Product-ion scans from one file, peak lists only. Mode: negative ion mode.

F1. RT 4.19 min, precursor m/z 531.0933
> 531.093 / 100

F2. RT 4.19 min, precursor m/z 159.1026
> 159.103 / 100

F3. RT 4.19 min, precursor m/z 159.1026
> 113.097 / 36
> 159.103 / 100

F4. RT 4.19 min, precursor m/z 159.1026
> 113.097 / 34
> 159.103 / 100

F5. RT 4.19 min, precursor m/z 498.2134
> 498.213 / 100

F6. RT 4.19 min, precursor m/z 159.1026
> 113.097 / 34
> 159.103 / 100

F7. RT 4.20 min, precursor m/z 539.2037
> 539.203 / 100

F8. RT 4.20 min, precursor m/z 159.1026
> 113.097 / 34
> 159.103 / 100

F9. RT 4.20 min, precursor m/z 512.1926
> 512.193 / 100

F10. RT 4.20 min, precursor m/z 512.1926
> 189.043 / 17
> 202.079 / 11
> 223.061 / 6
> 443.122 / 28
> 512.193 / 100

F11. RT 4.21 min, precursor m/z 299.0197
> 202.079 / 3
> 299.020 / 100

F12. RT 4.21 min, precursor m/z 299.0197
> 202.079 / 6
> 299.020 / 100

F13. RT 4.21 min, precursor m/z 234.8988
> 78.919 / 3
> 80.917 / 9
> 202.079 / 5
> 234.899 / 100

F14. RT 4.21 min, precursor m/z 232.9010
> 232.901 / 100

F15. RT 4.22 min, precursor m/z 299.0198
> 202.079 / 13
> 299.020 / 100

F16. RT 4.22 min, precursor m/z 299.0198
> 202.079 / 4
> 299.020 / 100

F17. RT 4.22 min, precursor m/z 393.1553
> 393.155 / 100

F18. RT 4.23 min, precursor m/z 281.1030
> 281.103 / 100

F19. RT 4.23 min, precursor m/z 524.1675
> 524.167 / 100

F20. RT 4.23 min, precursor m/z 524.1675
> 176.035 / 3
> 188.072 / 5
> 189.043 / 4
> 190.088 / 3
> 202.079 / 7
> 216.031 / 3
> 306.114 / 4
> 316.059 / 3
> 320.123 / 3
> 321.126 / 10
> 347.105 / 3
> 359.119 / 3
> 385.120 / 4
> 386.128 / 2
> 389.114 / 6
> 404.163 / 4
> 447.144 / 14
> 448.152 / 7
> 462.169 / 3
> 465.154 / 10
> 480.179 / 4
> 524.168 / 100

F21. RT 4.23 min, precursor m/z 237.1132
> 237.113 / 100

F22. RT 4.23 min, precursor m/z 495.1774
> 495.177 / 100

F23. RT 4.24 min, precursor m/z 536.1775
> 61.988 / 100
> 536.177 / 12

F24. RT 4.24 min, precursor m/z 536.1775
> 61.988 / 100
> 202.079 / 10
> 536.179 / 12

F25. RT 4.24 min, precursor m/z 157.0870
> 69.035 / 100
> 157.087 / 80

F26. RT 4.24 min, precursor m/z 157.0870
> 69.035 / 100
> 157.087 / 54

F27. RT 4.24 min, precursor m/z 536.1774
> 61.988 / 100
> 536.177 / 9

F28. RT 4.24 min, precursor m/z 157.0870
> 69.035 / 21
> 157.087 / 100

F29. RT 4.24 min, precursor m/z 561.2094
> 561.209 / 100

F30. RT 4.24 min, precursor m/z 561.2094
> 61.988 / 100
> 87.009 / 8
> 202.079 / 7
> 561.202 / 6

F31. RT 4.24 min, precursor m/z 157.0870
> 69.035 / 17
> 157.087 / 100

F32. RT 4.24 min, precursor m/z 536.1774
> 61.988 / 100

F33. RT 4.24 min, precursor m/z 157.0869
> 69.035 / 75
> 157.087 / 100

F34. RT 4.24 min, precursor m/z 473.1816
> 473.182 / 100

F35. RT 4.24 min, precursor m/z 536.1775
> 61.988 / 100
> 536.177 / 9

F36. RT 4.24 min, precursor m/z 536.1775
> 61.988 / 100
> 202.079 / 13
> 536.178 / 12

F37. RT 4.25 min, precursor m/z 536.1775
> 61.988 / 100
> 202.079 / 4
> 536.178 / 9

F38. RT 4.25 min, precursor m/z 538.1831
> 536.177 / 100
> 538.183 / 6

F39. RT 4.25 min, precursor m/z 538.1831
> 61.988 / 100
> 63.993 / 11
> 202.079 / 8
> 538.183 / 9

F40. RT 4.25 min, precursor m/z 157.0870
> 157.087 / 100

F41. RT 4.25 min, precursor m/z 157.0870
> 69.035 / 13
> 157.087 / 100

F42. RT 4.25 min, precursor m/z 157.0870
> 69.035 / 25
> 157.087 / 100

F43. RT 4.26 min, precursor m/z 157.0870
> 69.035 / 24
> 157.087 / 100

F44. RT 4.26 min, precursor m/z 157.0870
> 69.035 / 81
> 157.087 / 100

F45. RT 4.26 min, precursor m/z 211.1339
> 211.134 / 100

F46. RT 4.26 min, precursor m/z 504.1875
> 61.988 / 100
> 202.079 / 8
> 504.186 / 4

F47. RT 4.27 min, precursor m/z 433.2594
> 433.259 / 100

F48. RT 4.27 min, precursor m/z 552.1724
> 552.172 / 100

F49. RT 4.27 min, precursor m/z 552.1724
> 61.988 / 100
> 202.079 / 4
> 552.173 / 59

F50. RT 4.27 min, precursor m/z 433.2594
> 194.058 / 38
> 433.260 / 100

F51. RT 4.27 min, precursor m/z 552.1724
> 61.988 / 100
> 202.079 / 7
> 552.172 / 60

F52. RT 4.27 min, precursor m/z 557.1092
> 557.109 / 100

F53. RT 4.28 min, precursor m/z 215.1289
> 211.134 / 29
> 215.129 / 100

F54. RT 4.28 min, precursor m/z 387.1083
> 387.108 / 100

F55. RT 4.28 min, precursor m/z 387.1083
> 387.108 / 100

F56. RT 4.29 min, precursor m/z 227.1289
> 227.129 / 100

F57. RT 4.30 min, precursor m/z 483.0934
> 479.099 / 6
> 483.093 / 100

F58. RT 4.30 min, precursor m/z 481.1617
> 481.162 / 100

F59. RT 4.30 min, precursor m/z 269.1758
> 269.176 / 100

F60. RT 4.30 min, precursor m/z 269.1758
> 87.045 / 39
> 269.176 / 100

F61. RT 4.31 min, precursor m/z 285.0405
> 285.040 / 100

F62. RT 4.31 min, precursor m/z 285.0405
> 241.051 / 16
> 285.040 / 100

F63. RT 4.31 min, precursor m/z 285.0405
> 202.079 / 2
> 285.041 / 100
